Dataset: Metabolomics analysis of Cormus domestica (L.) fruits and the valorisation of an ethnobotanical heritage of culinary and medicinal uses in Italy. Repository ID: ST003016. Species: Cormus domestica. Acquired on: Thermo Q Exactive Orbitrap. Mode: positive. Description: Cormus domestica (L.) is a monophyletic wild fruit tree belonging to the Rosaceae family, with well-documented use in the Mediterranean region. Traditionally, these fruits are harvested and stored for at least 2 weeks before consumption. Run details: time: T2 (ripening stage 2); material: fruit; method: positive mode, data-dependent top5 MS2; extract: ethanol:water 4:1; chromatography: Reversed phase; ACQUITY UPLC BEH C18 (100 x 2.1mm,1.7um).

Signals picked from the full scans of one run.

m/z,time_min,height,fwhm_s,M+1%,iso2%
448.217,6.48,7.4e5,3,-,-
453.343,6.49,5.9e6,3,44,-
464.334,6.49,4.4e6,3,57,-
227.128,6.49,4.2e6,6,11,-
441.173,6.49,3.4e6,3,-,-
417.173,6.49,3.2e6,4,-,-
249.110,6.49,2.3e6,9,-,-
395.191,6.49,1.6e6,3,-,-
165.088,6.49,1.5e6,4,-,-
143.107,6.49,1.4e6,7,-,-
385.183,6.49,1.2e6,15,20,-
203.049,6.49,1.2e6,9,-,-
387.199,6.49,1.0e6,8,-,-
128.980,6.49,9.5e5,144,-,-
153.127,6.50,6.5e6,5,12,-
297.167,6.50,1.3e6,10,-,-
239.162,6.50,1.2e6,10,-,-
353.193,6.50,9.4e5,7,-,-
517.225,6.50,8.4e5,4,-,-
283.188,6.52,1.9e6,5,-,-
327.141,6.52,1.8e6,5,-,-
403.230,6.53,2.3e6,4,-,-
417.118,6.53,1.2e6,3,-,-
171.979,6.53,8.7e5,155,-,-
129.052,6.54,3.9e6,15,-,-
241.203,6.54,3.0e6,3,-,-
401.214,6.56,2.9e6,4,22,-
159.080,6.56,1.8e6,4,-,-
140.068,6.56,1.4e6,12,-,-
199.169,6.56,1.0e6,6,-,-
457.240,6.56,1.0e6,6,-,-
313.162,6.56,8.4e5,10,-,-
330.227,6.56,7.3e5,6,-,-
323.146,6.57,7.2e6,3,17,-
318.191,6.57,2.0e6,3,-,-
381.188,6.57,1.6e6,9,19,-
302.196,6.57,1.3e6,4,-,-
346.222,6.57,1.1e6,4,-,-
267.159,6.57,1.1e6,6,-,-
367.172,6.57,1.0e6,15,-,-
167.107,6.57,9.5e5,47,-,-
267.120,6.57,9.3e5,16,-,-
357.188,6.57,8.6e5,7,-,-
163.148,6.57,7.9e5,6,-,-
443.225,6.57,7.9e5,14,-,-
383.204,6.57,6.7e5,13,-,-
239.176,6.58,6.9e6,2,-,-
576.409,6.58,4.3e6,3,-,-
295.151,6.58,4.3e6,4,-,-
213.146,6.58,4.3e6,3,-,-
247.139,6.58,3.0e6,5,-,-
215.113,6.58,2.5e6,4,-,-
355.172,6.58,2.5e6,3,-,-
307.151,6.58,2.4e6,6,-,-
90.977,6.58,2.0e6,15,-,-
278.081,6.58,1.9e6,4,-,-
483.220,6.58,1.3e6,3,-,-
236.167,6.58,1.3e6,35,-,-
411.153,6.58,1.1e6,3,-,-
183.078,6.58,9.3e5,4,-,-
439.139,6.58,8.2e5,3,-,-
393.193,6.60,4.4e6,3,-,-
317.113,6.60,4.1e6,4,-,-
401.187,6.60,4.0e6,3,-,-
254.057,6.60,3.9e6,4,-,-
249.101,6.60,3.9e6,4,-,-
361.243,6.60,3.6e6,3,-,-
147.138,6.60,2.6e6,3,-,-
293.268,6.60,2.3e6,3,-,-
403.183,6.60,2.2e6,3,-,-
346.180,6.60,1.9e6,3,-,-
83.085,6.60,1.6e6,5,-,-
395.193,6.60,1.6e6,3,-,-
256.055,6.60,1.4e6,3,-,-
371.121,6.60,1.2e6,4,-,-
70.073,6.60,1.1e6,4,-,-
246.066,6.60,9.2e5,3,-,-
287.083,6.60,9.1e5,3,-,-
251.058,6.60,9.0e5,3,-,-
281.089,6.60,7.7e5,3,-,-
233.123,6.60,7.7e5,3,-,-
360.289,6.60,6.8e5,3,-,-
144.138,6.60,6.7e5,7,-,-
811.570,6.61,1.9e6,3,91,-
483.762,6.61,7.5e5,4,-,-
424.761,6.62,6.6e6,3,50,-
428.756,6.62,6.1e6,3,67,-
809.622,6.62,4.3e6,3,44,-
429.756,6.62,4.2e6,3,57,-
90.506,6.62,2.9e6,4,-,-
90.508,6.62,2.9e6,3,-,-
452.776,6.62,2.6e6,5,48,-
99.199,6.62,2.5e6,3,-,-
425.759,6.62,2.2e6,3,50,-
427.258,6.62,2.1e6,3,-,-
88.065,6.62,2.0e6,3,-,-
88.064,6.62,2.0e6,3,-,-
449.768,6.62,1.9e6,4,59,-
423.257,6.62,1.9e6,4,-,-
830.551,6.62,1.9e6,3,58,-
